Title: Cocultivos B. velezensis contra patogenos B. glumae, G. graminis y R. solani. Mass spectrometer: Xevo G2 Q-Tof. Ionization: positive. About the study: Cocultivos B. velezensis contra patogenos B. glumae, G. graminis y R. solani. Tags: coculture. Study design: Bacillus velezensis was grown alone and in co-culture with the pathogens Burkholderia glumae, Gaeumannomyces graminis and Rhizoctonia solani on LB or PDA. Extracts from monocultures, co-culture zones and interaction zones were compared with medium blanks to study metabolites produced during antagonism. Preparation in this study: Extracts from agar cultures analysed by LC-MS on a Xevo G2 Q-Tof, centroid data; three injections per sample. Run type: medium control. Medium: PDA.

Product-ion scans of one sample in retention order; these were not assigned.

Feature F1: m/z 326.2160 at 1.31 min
#m/z	norm. int.
77.0397	36
91.0577	47
96.0440	46
128.1086	48
143.0829	48
155.0822	59
168.0838	249
169.0928	54
170.0982	41
170.1173	59
183.0618	38
198.9305	33
207.8828	48
209.8764	999
210.8831	75
212.1485	145
225.8927	49
227.8897	215
241.9583	46
282.1484	45
284.1643	59
326.2158	76

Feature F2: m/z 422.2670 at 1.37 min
#m/z	norm. int.
98.0604	75
120.0843	111
123.0436	66
132.0873	56
136.0653	87
146.0599	51
151.0569	62
152.1089	67
154.0900	55
155.0916	66
164.0647	58
166.0834	111
178.0859	63
179.1422	56
196.0972	710
197.0981	83
217.1024	52
232.1250	62
263.1766	111
309.1840	999
310.1832	264
377.1459	55

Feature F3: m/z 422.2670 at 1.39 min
#m/z	norm. int.
103.0605	85
107.0665	72
120.0850	295
121.0853	72
133.0706	69
136.0582	81
138.9872	139
148.0315	84
154.0888	80
171.0051	187
183.0998	76
196.0953	999
197.0999	125
227.0410	152
233.1024	72
263.1786	194
266.1537	72
309.1820	940
309.2826	98
310.1924	145
337.8602	67
339.1184	72

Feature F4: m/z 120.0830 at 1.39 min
#m/z	norm. int.
77.0407	999
78.0440	70
91.0589	402
92.0520	81
102.0529	31
103.0561	233
118.0676	46
120.0843	79

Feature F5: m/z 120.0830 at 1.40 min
#m/z	norm. int.
77.0400	999
78.0430	67
79.0477	52
80.0505	74
89.0419	43
91.0575	361
92.0574	63
93.0575	56
93.0692	62
102.0439	43
103.0583	186
104.0573	48
120.0827	34

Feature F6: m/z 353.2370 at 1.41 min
#m/z	norm. int.
120.0832	999
123.0486	371
124.0453	296
130.0714	495
131.0846	502
131.0943	309
135.0919	309
150.0590	399
156.0727	667
177.1085	357
183.0954	406
184.1519	296
193.0712	337
196.1026	591
208.1005	344
210.8813	330
214.0538	282
223.0927	406
235.1071	681
242.1743	289
255.8836	570
309.0846	309

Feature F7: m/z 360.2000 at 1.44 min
#m/z	norm. int.
77.0411	83
79.0554	136
87.1067	42
91.0577	73
103.0566	804
104.0605	51
105.0715	38
107.0531	184
108.0537	61
131.0520	147
136.0645	111
153.0678	40
168.0824	592
169.0931	78
170.1014	134
182.1013	118
212.1473	999
213.1528	77
267.8271	35
275.1048	42
316.1370	96
360.2015	326

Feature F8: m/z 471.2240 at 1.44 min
#m/z	norm. int.
83.0522	164
84.0500	140
86.0996	220
96.0382	266
101.0628	195
105.0734	111
111.0468	999
119.9816	163
129.0579	177
140.0663	162
165.0925	123
169.0680	123
187.1040	192
193.0783	156
195.0624	269
209.0803	115
211.1494	110
227.0949	445
245.1398	349
267.1212	248
268.1271	102
471.2189	246

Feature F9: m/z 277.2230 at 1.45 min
#m/z	norm. int.
67.0574	103
77.0415	124
79.0548	86
81.0668	123
82.0750	62
91.0572	125
99.0868	103
105.0722	89
107.0832	84
118.0457	65
120.0882	100
132.9068	515
133.9132	999
137.0693	61
146.0965	87
149.9085	763
150.9128	250
151.9250	149
167.9187	256
168.9268	89
172.0735	64
177.9056	61

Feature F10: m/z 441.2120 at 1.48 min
#m/z	norm. int.
95.0453	38
110.0626	53
111.0448	49
125.0232	51
128.0384	45
133.0694	42
133.0893	75
134.1018	52
136.0805	50
150.0596	79
170.1227	39
180.0657	55
186.0878	45
194.1209	49
208.0906	109
209.0764	53
226.0751	144
264.1262	67
278.1776	40
282.1370	999
283.1340	77
342.1321	45

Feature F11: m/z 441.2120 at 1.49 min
#m/z	norm. int.
91.0552	91
103.0599	44
106.0680	49
123.0474	52
125.0275	112
125.0640	80
126.0604	58
127.0431	76
155.9810	68
164.0726	51
164.1092	43
176.1017	88
189.0953	56
191.0586	49
196.0623	44
207.0587	89
222.0768	44
226.0781	199
282.1373	999
282.2198	60
283.1395	101
297.1474	48

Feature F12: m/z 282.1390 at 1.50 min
#m/z	norm. int.
84.0502	119
91.0539	398
93.0796	81
94.0376	162
95.0767	162
96.0446	108
117.0751	383
118.0690	114
119.0338	123
136.0645	173
163.9892	127
167.0680	127
168.0209	83
170.0639	90
173.0986	108
180.9188	156
192.0849	94
198.9333	999
206.0856	185
209.0812	200
209.1087	152
225.1286	102

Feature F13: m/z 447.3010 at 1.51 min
#m/z	norm. int.
81.0295	18
91.0564	22
91.0893	17
95.0899	20
119.0527	31
121.0307	27
132.0508	19
134.0988	17
143.0888	18
149.0250	229
151.0294	16
162.0904	16
171.0487	27
188.1467	26
193.0516	166
237.0761	26
255.1354	25
265.1620	35
276.0847	23
303.1684	17
385.0956	18
447.2985	999

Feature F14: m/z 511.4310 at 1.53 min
#m/z	norm. int.
82.0686	31
85.0682	49
88.1151	41
100.1143	138
111.0393	49
136.0683	33
158.0672	37
170.1574	999
171.1605	130
182.1580	280
183.1619	39
198.1517	648
199.1597	60
209.1710	122
210.1527	334
211.1560	31
215.0687	43
228.1621	69
297.2574	58
314.2816	173
379.0804	57
399.3098	36

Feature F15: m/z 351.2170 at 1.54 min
#m/z	norm. int.
79.0581	128
91.0588	261
102.9076	118
103.0584	202
105.0726	999
106.0743	86
115.0587	652
117.0730	352
120.0832	318
131.0899	77
133.0675	991
134.0707	71
136.0659	78
146.1026	71
148.0705	70
154.0520	71
161.0644	199
225.0791	102
227.8847	76
233.0888	170
261.1410	69
262.1255	86

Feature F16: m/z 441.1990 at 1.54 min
#m/z	norm. int.
69.0735	149
86.1060	100
91.0587	191
105.0720	155
110.0622	106
123.0796	170
128.0399	110
135.0486	112
140.0361	170
145.0638	112
150.0581	172
151.0904	151
166.1295	104
170.1208	419
178.1236	164
179.0809	110
181.0497	122
196.0688	193
209.0958	100
212.0673	100
282.1365	999
291.0979	147

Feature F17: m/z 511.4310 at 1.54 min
#m/z	norm. int.
88.1158	49
100.1149	98
101.1191	46
111.0490	34
146.0649	40
152.1500	79
170.1581	999
171.1613	90
182.1582	183
197.1210	31
198.1519	568
199.1556	90
209.1682	71
210.1529	315
212.1446	35
297.2593	55
314.2862	64

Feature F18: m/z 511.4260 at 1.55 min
#m/z	norm. int.
100.1157	109
110.0633	75
111.0477	46
136.0671	68
152.1449	71
164.1269	49
170.1568	999
171.1607	161
180.1399	72
182.1579	133
197.1674	38
198.1511	502
199.1587	59
209.1726	167
210.1505	174
297.2516	52
314.2836	148
336.2253	36
398.2056	38

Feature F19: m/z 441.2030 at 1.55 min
#m/z	norm. int.
117.0734	47
120.0459	47
120.0848	63
125.0243	132
126.0638	51
128.0397	52
152.0754	52
155.0373	59
170.1242	105
180.0574	73
189.1151	68
194.1276	68
196.0652	80
197.0695	49
214.0777	296
236.1326	67
248.1311	46
262.0976	45
278.1664	54
282.1385	999
283.1413	90
347.8169	45

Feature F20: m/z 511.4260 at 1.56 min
#m/z	norm. int.
85.0630	44
86.0991	41
88.1147	116
100.1135	138
111.0463	143
121.0759	80
136.0546	54
140.0759	54
158.0593	73
170.1566	999
171.1642	51
175.1127	51
182.1566	253
198.1526	527
199.1549	69
209.1678	108
210.1519	191
211.1616	67
240.0016	45
262.1463	42
262.2068	54
314.2774	133

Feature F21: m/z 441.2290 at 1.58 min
#m/z	norm. int.
69.0709	37
91.0590	31
110.0229	39
110.0584	31
124.0436	35
128.0331	69
140.0400	60
150.0598	34
151.0401	39
164.1066	31
170.1186	43
196.0633	55
197.0696	32
214.0759	318
218.1264	39
220.0859	48
226.0725	133
282.1373	999
283.1393	248

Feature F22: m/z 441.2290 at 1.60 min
#m/z	norm. int.
88.0238	49
120.0824	44
122.0571	57
123.0475	40
125.0286	54
128.0392	33
130.0669	35
134.0611	32
136.0806	35
150.0571	35
196.0615	57
214.0730	159
226.0740	118
282.1385	999
283.1399	167
347.8175	31

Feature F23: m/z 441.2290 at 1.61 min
#m/z	norm. int.
110.0644	32
120.0844	64
125.0283	80
152.0750	38
196.0656	35
208.0640	47
214.0761	245
226.0771	139
240.0887	47
264.1266	43
282.1365	999
283.1381	81

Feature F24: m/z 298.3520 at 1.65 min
#m/z	norm. int.
79.0539	173
88.0220	108
103.0585	117
105.0678	98
111.9897	123
115.0577	156
116.0562	309
121.9136	269
125.0755	121
137.0248	102
137.0663	184
147.0438	161
149.9436	421
151.9477	175
156.1830	125
158.1937	102
182.1020	111
183.0468	159
186.2196	330
197.1090	198
204.0787	121
298.3530	999

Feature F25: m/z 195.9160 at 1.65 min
#m/z	norm. int.
78.9852	73
89.9399	56
102.0485	41
103.0541	45
106.0665	64
113.9399	91
120.9381	184
121.0783	69
126.0616	58
127.0587	117
131.0722	55
138.9527	999
139.0548	44
140.9593	50
141.0761	41
142.0582	117
156.9655	116
161.0181	45
165.0798	47
166.0710	88
168.0686	52
177.9976	64

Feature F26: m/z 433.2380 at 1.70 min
#m/z	norm. int.
79.0589	72
86.0986	73
103.0566	171
105.0730	824
106.0739	63
133.0679	999
134.1025	57
152.1085	38
152.1785	40
161.0630	466
162.0639	39
189.0561	429
202.0912	156
203.0927	39
206.0797	40
214.1171	43
218.0877	72
228.1367	69
246.0821	68
256.1402	72
270.0698	50
274.1443	160

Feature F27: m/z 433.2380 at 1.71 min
#m/z	norm. int.
79.0569	45
96.0439	35
103.0537	49
105.0714	474
106.0758	97
115.0584	32
133.0673	999
134.0712	65
161.0632	473
162.0653	48
164.0077	31
188.0701	32
189.0577	286
190.0930	40
202.0908	194
214.0929	31
218.0781	49
243.1201	42
246.0799	42
256.1267	35
274.1469	149
301.1222	35

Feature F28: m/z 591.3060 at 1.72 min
#m/z	norm. int.
138.0524	45
152.0297	43
170.0701	40
206.1185	80
233.1342	37
234.1195	34
251.1415	75
252.1236	91
267.1007	114
319.2044	137
347.2019	58
365.2116	447
366.2080	74
380.1815	97
444.2556	61
462.2627	999
463.2634	232
477.2303	51
545.3031	31
573.2990	55
591.3065	656

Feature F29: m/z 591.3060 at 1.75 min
#m/z	norm. int.
138.0550	79
170.0405	50
206.1191	80
251.1410	35
252.1276	55
267.0964	70
319.1996	42
365.2088	396
366.2129	86
444.2546	45
462.2648	999
463.2633	184
464.2610	53
545.2974	83
591.3056	621

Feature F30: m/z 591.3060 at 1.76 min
#m/z	norm. int.
138.0570	63
152.0295	48
154.0835	47
170.0462	122
206.1167	142
251.1395	89
252.1237	97
267.1021	69
268.0917	42
319.2006	49
350.2148	38
365.2066	357
365.2365	92
366.2102	122
461.2693	82
462.2619	999
463.2628	225
464.2679	35
545.3018	71
546.2903	32
573.2967	73
591.3032	611
